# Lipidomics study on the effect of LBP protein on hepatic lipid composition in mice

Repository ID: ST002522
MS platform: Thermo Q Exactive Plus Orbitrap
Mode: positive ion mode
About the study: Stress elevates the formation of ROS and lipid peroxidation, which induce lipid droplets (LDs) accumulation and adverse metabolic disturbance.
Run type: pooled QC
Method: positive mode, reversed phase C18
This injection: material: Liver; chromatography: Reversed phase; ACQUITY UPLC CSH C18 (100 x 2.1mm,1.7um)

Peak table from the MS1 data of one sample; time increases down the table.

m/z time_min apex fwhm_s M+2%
749.5369 9.20 5.7e6 9 -
770.5720 9.20 4.5e6 17 -
1522.0889 9.21 4.6e6 17 72
757.5621 9.21 2.5e6 5 -
603.5373 9.23 1.2e7 6 -
863.5688 9.23 6.0e6 8 -
1621.1330 9.23 4.7e6 5 -
859.6919 9.23 1.9e6 7 -
379.0288 9.25 4.5e6 7 -
379.2798 9.25 4.4e6 7 -
1570.1075 9.27 1.2e7 7 -
758.9478 9.27 7.8e6 9 -
301.5481 9.29 6.7e6 13 -
838.5615 9.29 4.6e6 9 -
815.5546 9.29 2.9e6 9 -
301.5407 9.31 6.9e6 25 -
816.5562 9.33 3.1e6 11 -
700.5761 9.35 5.8e6 6 -
1592.1695 9.35 4.3e6 7 -
730.5446 9.36 6.8e6 6 -
846.6050 9.36 5.7e6 6 -
662.5750 9.36 1.9e6 6 -
794.5700 9.38 5.1e6 7 -
841.6462 9.38 3.0e6 7 -
1552.0635 9.38 2.8e6 6 -
703.5789 9.38 2.2e6 11 -
754.5431 9.38 1.8e6 6 -
313.2746 9.38 1.2e6 12 -
599.5066 9.40 8.7e6 7 -
1503.0312 9.40 2.4e6 4 -
762.5074 9.42 7.0e6 8 -
788.5497 9.42 5.1e6 6 -
877.8075 9.44 3.1e6 11 -
1530.0579 9.44 2.3e6 4 -
826.5997 9.44 2.2e6 5 -
831.5742 9.44 1.6e6 6 -
778.5415 9.46 5.9e6 7 -
852.8043 9.46 1.9e6 9 -
788.5196 9.47 7.5e6 5 -
744.5586 9.47 5.8e6 5 -
1554.0591 9.47 3.2e6 3 -
1563.1230 9.47 2.9e6 4 -
1556.0691 9.47 2.2e6 6 -
580.4959 9.47 1.2e6 6 -
1574.1207 9.49 1.2e7 5 72
202.1437 9.49 6.6e6 8 -
625.5226 9.49 5.7e6 8 -
603.5381 9.49 4.9e6 7 -
930.6111 9.49 4.0e6 6 -
202.1497 9.49 3.9e6 8 -
830.5709 9.49 3.5e6 10 -
202.3947 9.49 3.5e6 8 -
867.6618 9.49 2.3e6 4 -
1655.1160 9.51 7.6e6 4 55
837.6111 9.51 4.5e6 11 -
1616.1642 9.51 4.0e6 7 79
202.4005 9.51 2.1e6 7 -
850.5633 9.51 1.5e6 7 -
295.2277 9.51 1.3e6 11 -
792.5551 9.53 1.0e7 12 -
656.5283 9.53 7.3e6 6 -
1542.1557 9.53 6.3e6 8 -
860.6205 9.53 3.6e6 8 -
770.5738 9.57 2.5e6 5 -
1591.1512 9.57 2.0e6 6 -
822.5442 9.57 1.6e6 7 -
1530.1539 9.58 4.9e6 5 -
1595.1860 9.60 6.5e6 11 20
575.5059 9.60 5.9e6 7 -
606.5123 9.60 5.2e6 13 -
1464.0411 9.60 3.7e6 4 -
1483.0624 9.60 3.6e6 9 -
692.5621 9.60 2.5e6 8 -
1474.0912 9.60 1.2e6 7 -
792.5924 9.62 6.9e6 11 -
738.5081 9.62 6.2e6 6 -
918.6104 9.62 5.9e6 6 -
641.5539 9.62 3.4e6 7 -
1580.1671 9.62 2.8e6 10 75
901.5847 9.62 2.0e6 5 -
1526.1216 9.64 6.3e6 10 61
202.6476 9.64 6.0e6 7 -
1458.0579 9.64 5.7e6 7 40
793.5588 9.64 4.6e6 13 -
202.8984 9.64 3.1e6 7 -
1620.1971 9.64 2.9e6 7 -
832.5870 9.66 1.1e7 14 -
818.5703 9.66 4.6e6 8 29
202.6536 9.66 4.0e6 7 -
1606.1848 9.66 3.3e6 6 -
1576.1331 9.66 2.0e6 4 -
202.9043 9.66 2.0e6 8 -
1520.0779 9.66 1.6e6 4 -
1575.1249 9.66 1.2e6 4 -
627.5390 9.66 1.2e6 6 -
537.1685 9.66 6.6e5 12 -
1552.1350 9.68 5.7e6 6 50
775.5979 9.68 3.5e6 7 -
1538.1204 9.68 3.1e6 4 -
601.5219 9.68 2.9e6 6 -
1514.1189 9.68 2.4e6 7 -
843.6617 9.68 1.3e6 4 -
757.5608 9.68 1.2e6 16 -
837.5503 9.68 6.8e5 13 -
838.5627 9.70 5.0e6 9 -
630.5131 9.70 4.1e6 7 -
1507.0616 9.70 2.0e6 7 -
703.5784 9.70 1.4e6 6 -
556.5326 9.70 8.1e5 4 -
355.2855 9.70 4.5e5 10 -
341.3063 9.71 1.5e6 37 -
786.5082 9.71 1.0e6 9 -
747.6055 9.71 8.6e5 5 -
1556.0781 9.71 7.4e5 7 -
684.2065 9.71 6.0e5 9 -
1558.0968 9.71 5.3e5 5 -
293.2121 9.71 4.3e5 7 -
814.5627 9.73 7.0e6 11 14
711.4994 9.73 4.3e6 5 -
718.5778 9.73 3.7e6 10 -
524.5060 9.73 3.4e6 7 -
506.4960 9.73 2.4e6 5 -
279.2330 9.73 1.5e6 44 -
546.4884 9.73 1.3e6 4 -
297.2436 9.73 1.2e6 44 -
727.4733 9.73 1.2e6 5 -
682.5442 9.73 8.1e5 6 -
680.5280 9.73 6.9e5 6 -
635.4673 9.73 6.6e5 5 -
217.1079 9.73 5.6e5 10 -
280.1635 9.73 4.9e5 6 -
836.5474 9.75 1.4e6 21 -
611.4677 9.75 8.3e5 6 -
271.2278 9.75 5.0e5 8 -
790.5754 9.77 7.3e6 5 -
780.5536 9.77 5.9e6 14 -
804.5559 9.77 2.9e6 13 -
313.2747 9.77 1.1e6 26 -
828.5543 9.77 1.1e6 10 -
311.2594 9.77 8.4e5 12 -
831.5740 9.77 8.1e5 6 -
807.6405 9.77 7.6e5 9 -
811.5152 9.77 7.1e5 4 -
661.4838 9.79 7.2e6 6 10
750.5470 9.79 6.8e6 6 16
742.5778 9.79 6.1e6 5 -
684.5610 9.79 2.5e6 6 -
886.6353 9.79 2.3e6 6 28
877.8083 9.79 2.2e6 5 -
874.7894 9.79 2.2e6 5 -
677.4576 9.79 1.6e6 5 -
852.8044 9.79 1.5e6 15 -
904.8337 9.79 1.1e6 4 -
626.5388 9.79 8.9e5 6 -
850.7879 9.79 7.3e5 5 -
823.5480 9.79 7.3e5 5 -
872.7732 9.79 6.8e5 4 -
827.6032 9.79 6.4e5 4 -
903.8227 9.79 5.8e5 4 -
1554.0577 9.79 5.1e5 4 -
1572.1041 9.79 5.0e5 8 -
839.6294 9.79 4.7e5 4 -
637.4838 9.80 8.8e6 5 -
788.5224 9.80 7.6e6 6 -
816.5926 9.80 7.1e6 5 17
754.5419 9.80 6.2e6 6 -
660.5605 9.80 3.2e6 5 -
279.1601 9.80 2.4e6 54 -
653.4576 9.80 1.8e6 5 -
615.5015 9.80 1.5e6 4 -
610.1876 9.80 1.0e6 13 -
905.5978 9.80 6.9e5 9 -
781.6422 9.80 6.2e5 10 -
594.5124 9.80 5.8e5 5 -
1532.0739 9.82 1.8e6 8 56
826.5619 9.82 1.5e6 8 -
800.5659 9.82 5.1e5 5 -
337.2749 9.82 4.7e5 6 -
804.4945 9.82 4.7e5 4 -
776.5607 9.84 1.6e6 5 -
1539.1244 9.84 1.3e6 4 -
267.1964 9.84 5.0e5 8 -
1600.1355 9.86 6.9e6 6 52
932.6268 9.86 5.8e6 6 -
820.6256 9.86 4.6e6 7 -
655.5691 9.86 2.6e6 6 -
915.6020 9.86 1.9e6 4 -
383.3322 9.86 1.2e6 25 -
1644.2014 9.88 8.8e6 7 52
1606.1851 9.88 8.5e6 5 63
835.0380 9.88 3.1e6 9 -
845.5927 9.88 2.0e6 8 -
1592.1695 9.88 1.9e6 8 67
208.9047 9.90 1.2e7 7 -
1576.1377 9.90 6.9e6 6 62
889.5847 9.90 5.5e6 7 -
1690.1831 9.90 2.5e6 6 41
1618.1845 9.92 6.1e6 8 56
301.5465 9.92 4.2e6 10 -
834.1830 9.92 2.2e6 7 -
1694.2133 9.92 2.2e6 5 -
1558.1249 9.94 8.2e6 6 52
1603.1538 9.94 2.3e6 9 -
1627.1552 9.94 2.1e6 5 -
1617.1707 9.94 1.3e6 7 -
1626.1490 9.94 1.2e6 7 -
878.6408 9.94 1.0e6 8 -
704.5251 9.96 1.9e6 9 -
1588.1393 9.96 1.8e6 5 -
1590.1417 9.96 1.5e6 4 -
746.5136 9.98 4.8e6 6 -
637.4833 9.98 3.1e6 3 -
872.5597 9.98 2.8e6 13 -
660.5609 9.98 1.6e6 4 -
1522.0949 9.98 1.5e6 4 -
766.5766 9.98 1.1e6 4 -
703.4737 10.00 8.6e6 4 -
790.5387 10.00 4.1e6 6 -
337.2749 10.00 3.8e6 6 -
665.5168 10.00 3.2e6 6 -
776.5237 10.00 3.2e6 6 -
705.4793 10.00 1.3e6 6 -
852.8040 10.00 1.0e6 4 -
391.2857 10.00 8.7e5 8 -
1508.0897 10.00 8.6e5 6 -
780.5571 10.01 6.9e6 7 -
792.5935 10.01 2.2e6 6 -
804.5564 10.01 1.6e6 6 -
731.5459 10.01 1.1e6 6 -
607.5150 10.01 8.7e5 7 -
904.5952 10.01 6.7e5 4 -
770.6091 10.03 9.9e6 7 -
772.5286 10.03 5.8e6 7 18
998.2929 10.03 2.7e6 4 85
789.5957 10.03 8.7e5 4 -
1568.1677 10.05 3.1e6 6 -
1484.1101 10.05 2.4e6 5 -
746.5696 10.05 1.7e6 7 -
1503.1250 10.05 1.6e6 3 -
1507.0978 10.05 8.9e5 5 -
840.5791 10.07 6.1e6 9 -
1490.1185 10.07 4.5e6 6 -
776.5608 10.07 3.3e6 5 -
1545.1684 10.07 3.0e6 10 -
606.5136 10.07 2.8e6 9 -
734.9350 10.07 2.1e6 6 -
753.5532 10.07 8.7e5 7 -
1501.1020 10.07 7.7e5 5 -
1516.1340 10.09 3.6e6 5 -
864.5765 10.09 2.1e6 7 -
822.6037 10.11 5.0e6 9 -
820.5907 10.11 4.5e6 5 -
753.5915 10.11 3.1e6 4 -
1519.1514 10.11 2.3e6 4 -
658.5436 10.11 2.2e6 6 -
1542.1522 10.13 5.7e6 6 65
633.5334 10.13 2.8e6 7 -
605.5543 10.13 2.0e6 6 -
882.6110 10.13 1.8e6 9 -
726.5450 10.15 4.0e6 6 -
380.0370 10.16 2.7e6 4 -
380.2884 10.16 2.5e6 4 -
752.5624 10.18 3.3e6 7 -
700.5322 10.18 2.2e6 4 -
1546.1823 10.20 7.8e6 6 40
730.5423 10.20 6.2e6 6 -
811.5367 10.24 9.9e6 5 -
810.1771 10.25 5.1e6 4 -
203.4007 10.25 1.6e6 2 -
301.5404 10.27 8.2e6 8 -
1646.2175 10.27 7.7e6 3 52
1628.1685 10.27 3.8e6 3 -
651.5375 10.27 3.1e6 6 -
812.0173 10.27 2.4e6 6 -
301.5499 10.27 7.0e6 10 -
1578.1529 10.27 6.5e6 6 54
742.5411 10.27 2.8e6 5 -
770.6094 10.27 2.5e6 7 -
633.5304 10.27 2.0e6 4 -
209.1522 10.27 1.8e6 6 -
313.2747 10.27 1.3e6 8 -
848.6194 10.30 7.1e6 6 -
757.6255 10.30 5.6e6 6 -
708.5595 10.30 1.9e6 5 -
790.5631 10.32 7.5e6 8 -
783.6405 10.32 4.2e6 7 -
814.5388 10.32 3.2e6 7 -
605.5533 10.32 1.6e6 5 -
547.4742 10.33 1.3e6 4 -
663.4992 10.35 1.3e7 4 -
494.5680 10.35 1.1e7 5 -
686.5757 10.35 5.2e6 4 -
587.4680 10.35 3.9e6 4 -
796.6246 10.35 3.0e6 5 -
848.5608 10.35 2.8e6 4 -
738.5490 10.35 1.9e6 6 -
341.3061 10.35 1.1e6 4 -
263.2380 10.35 1.0e6 5 -
840.5778 10.37 2.4e6 6 -
862.6345 10.37 2.3e6 8 -
641.5167 10.37 2.1e6 4 -
780.5567 10.37 1.5e6 5 -
536.1678 10.37 1.2e6 4 -
279.2329 10.37 1.1e6 4 -
818.6093 10.39 1.1e7 4 14
824.5602 10.39 4.5e6 12 -
295.2280 10.39 1.7e6 201 -
1547.1876 10.41 6.2e6 6 -
1594.1806 10.41 5.4e6 7 -
794.6070 10.41 2.9e6 5 -
1598.2118 10.42 1.2e7 7 36
684.5584 10.42 6.9e6 5 -
887.7249 10.42 1.9e6 7 -
692.5248 10.44 5.3e6 4 -
1450.0564 10.44 3.6e6 5 -
573.4898 10.44 2.9e6 12 -
393.0451 10.44 2.6e6 5 -
1583.1832 10.44 2.3e6 7 -
1190.3917 10.44 2.1e6 5 -
830.6418 10.44 1.6e6 12 -
281.2485 10.44 1.1e6 30 -
393.2954 10.46 3.0e6 7 -
708.5166 10.48 6.4e6 10 -
797.5915 10.48 4.6e6 10 -
726.5480 10.48 2.4e6 5 -
748.5888 10.50 8.0e6 10 -
1504.1368 10.50 7.8e6 7 -
301.5412 10.50 7.8e6 10 -
756.5579 10.52 2.3e6 6 -
776.5625 10.52 1.7e6 6 -
577.5220 10.54 2.3e6 5 -
591.5010 10.54 2.3e6 10 -
311.2593 10.54 2.2e6 11 -
809.6551 10.55 4.2e6 8 -
738.5468 10.55 3.0e6 6 -
660.5511 10.55 1.1e6 4 -
202.6482 10.55 8.4e5 8 -
735.5771 10.57 3.2e6 12 -
1529.1377 10.57 2.0e6 8 -
733.6255 10.59 8.7e6 8 -
855.6643 10.59 4.7e6 8 -
568.5687 10.59 3.0e6 8 -
384.0361 10.59 1.5e6 4 -
1562.1202 10.61 1.2e7 6 47
869.6771 10.61 8.3e6 6 12
384.0205 10.61 4.0e6 6 -
384.2713 10.61 3.7e6 6 -
1542.1450 10.61 1.6e6 6 -
384.2865 10.61 1.4e6 6 -
796.6248 10.63 1.3e7 7 -
862.6360 10.63 8.0e6 9 -
1512.1050 10.63 6.3e6 7 53
1558.0829 10.63 3.2e6 10 84
874.7889 10.63 2.9e6 5 -
1528.1367 10.63 2.0e6 9 -
806.5129 10.63 1.4e6 9 -
1593.1703 10.63 9.7e5 5 -
759.5767 10.65 1.1e7 13 -
736.5816 10.65 1.2e6 10 -
655.4731 10.66 1.2e7 3 -
337.2748 10.66 1.1e7 4 -
822.6393 10.66 1.0e7 7 -
684.5594 10.66 6.2e6 6 -
599.5060 10.66 4.5e6 4 -
772.5885 10.66 4.1e6 4 -
1605.1703 10.66 3.7e6 4 -
783.6393 10.66 1.3e6 12 -
820.5847 10.66 7.8e5 10 -
858.6016 10.68 1.2e7 3 22
613.4833 10.68 3.2e6 4 -
209.1516 10.68 2.3e6 7 -
209.4026 10.68 1.3e6 5 -
1580.1674 10.70 8.7e6 8 44
771.6419 10.70 3.7e6 8 -
209.1575 10.70 1.4e6 4 -
1602.1489 10.70 1.3e6 5 -
1499.9351 10.70 1.1e6 4 -
850.5761 10.72 5.2e6 5 -
1648.2281 10.72 5.1e6 4 67
1482.9103 10.72 3.0e6 5 -
1598.2146 10.72 1.9e6 9 57
203.1577 10.74 1.3e7 7 -
203.4022 10.74 9.7e6 7 -
203.4084 10.74 6.3e6 7 -
1586.2165 10.75 3.1e6 6 -
1578.1525 10.75 1.8e6 19 -
794.6094 10.77 1.3e7 6 -
1456.8942 10.77 6.7e6 7 41
710.5747 10.77 5.5e6 6 -
1512.1016 10.77 4.2e6 7 -
1473.9180 10.77 2.1e6 6 -
1589.1806 10.77 1.6e6 5 -
646.5457 10.77 9.8e5 9 -
603.5376 10.79 5.2e6 7 -
1518.1517 10.79 2.9e6 5 -
1520.1034 10.79 2.5e6 6 -
1496.1101 10.79 2.4e6 4 -
845.6772 10.79 1.9e6 6 -
1515.1220 10.79 1.7e6 6 -
1478.8754 10.79 1.7e6 7 -
